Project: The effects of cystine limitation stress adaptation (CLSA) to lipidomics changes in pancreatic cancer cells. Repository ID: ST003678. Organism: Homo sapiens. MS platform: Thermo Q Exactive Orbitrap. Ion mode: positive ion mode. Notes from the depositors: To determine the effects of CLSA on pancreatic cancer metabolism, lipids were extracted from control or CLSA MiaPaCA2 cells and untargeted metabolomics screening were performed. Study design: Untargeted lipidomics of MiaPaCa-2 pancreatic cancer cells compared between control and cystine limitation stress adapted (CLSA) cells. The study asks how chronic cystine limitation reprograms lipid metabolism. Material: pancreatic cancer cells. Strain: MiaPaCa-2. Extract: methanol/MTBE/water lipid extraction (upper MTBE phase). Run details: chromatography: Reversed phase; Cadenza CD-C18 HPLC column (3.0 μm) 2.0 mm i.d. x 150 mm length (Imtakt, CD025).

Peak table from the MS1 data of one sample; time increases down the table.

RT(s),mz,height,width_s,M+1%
1181,322.1860,1.9e6,15,-
1181,184.1696,1.8e6,36,-
1181,318.1910,1.7e6,20,-
1181,221.1172,1.3e6,18,-
1181,156.1384,1.0e6,15,-
1181,248.1492,9.8e5,23,-
1181,336.2016,9.2e5,19,-
1181,408.2229,8.1e5,19,-
1181,346.2225,7.7e5,15,-
1181,304.1756,7.2e5,16,-
1181,274.1649,6.7e5,10,-
1184,170.1539,2.1e6,25,-
1184,888.6484,1.6e6,7,-
1184,153.1386,1.5e6,12,-
1184,212.2009,1.3e6,36,-
1184,204.1230,1.2e6,34,-
1184,234.1336,1.0e6,25,-
1184,774.5394,9.5e5,12,-
1184,436.2544,9.5e5,15,-
1184,149.0233,8.9e5,17,-
1184,782.5663,8.8e5,21,-
1184,260.1492,7.4e5,17,-
1184,418.2799,7.4e5,12,-
1184,226.2164,7.3e5,15,-
1184,183.1856,4.0e5,15,-
1187,766.5719,2.2e6,10,-
1187,197.2012,1.0e6,34,-
1187,171.1492,1.0e6,33,-
1187,306.1910,1.0e6,31,-
1187,169.1699,1.0e6,10,-
1187,192.1383,8.9e5,31,-
1187,392.2279,8.4e5,18,-
1187,232.1543,8.0e5,21,-
1187,251.1854,4.2e5,18,-
1187,420.3320,4.1e5,17,-
1187,406.2799,3.6e5,15,-
1189,818.5693,4.1e6,12,-
1189,702.5428,3.0e6,12,48
1189,172.2059,2.8e6,34,-
1189,764.5589,2.1e6,12,-
1189,765.5617,1.8e6,9,-
1189,392.2877,1.3e6,66,-
1189,634.5404,9.1e5,15,-
1189,348.2018,5.2e5,19,-
1192,808.6193,2.4e6,20,63
1192,748.5248,1.6e6,10,-
1192,853.6789,1.1e6,12,-
1194,706.5743,4.2e6,11,-
1194,262.1648,1.4e6,43,-
1194,756.5899,1.4e6,8,-
1194,732.5880,1.2e6,12,-
1197,196.6484,2.5e6,13,-
1197,887.7208,2.1e6,10,-
1197,808.5837,2.0e6,13,-
1197,718.5402,1.5e6,9,-
1205,676.5273,3.2e6,12,68
1205,769.5563,2.8e6,14,-
1205,184.0731,2.3e6,11,-
1207,700.5275,2.5e6,23,-
1208,190.1443,4.7e6,13,-
1208,759.9136,3.9e6,10,-
1208,771.5749,3.0e6,12,82
1208,861.7046,2.6e6,10,-
1210,704.5222,5.2e6,10,-
1210,760.4921,3.7e6,14,-
1210,814.5589,3.4e6,9,-
1210,692.5224,3.0e6,25,-
1210,782.5669,3.0e6,15,-
1210,783.5700,2.4e6,12,-
1210,190.3953,1.7e6,13,-
1213,759.5746,1.1e6,12,-
1215,794.6051,4.2e6,15,65
1217,782.6053,4.8e6,12,-
1217,776.5425,3.9e6,8,-
1217,666.5071,3.3e6,13,-
1217,183.6406,2.8e6,10,-
1220,766.5732,3.9e6,12,-
1220,778.5743,3.7e6,9,79
1220,772.5836,3.7e6,13,-
1220,756.5520,3.0e6,13,-
1220,757.5542,2.4e6,11,-
1220,153.1385,1.2e6,9,-
1220,758.5681,1.2e6,13,-
1226,764.5598,2.9e6,9,-
1226,754.5685,1.6e6,9,-
1226,766.5354,1.5e6,11,-
1226,192.1382,1.2e6,28,-
1226,186.1370,4.5e5,11,-
1229,845.6737,2.3e6,15,46
1229,196.6485,5.4e5,11,-
1232,757.6217,3.1e6,13,-
1232,869.6734,1.4e6,9,-
1234,780.5755,4.1e6,11,-
1234,848.6517,3.1e6,11,42
1234,862.6312,1.3e6,11,-
1234,603.5189,1.1e6,19,-
1235,215.1278,3.7e5,27,-
1237,819.6589,4.1e6,11,61
1237,740.5201,2.3e6,11,-
1237,577.5200,1.7e6,8,-
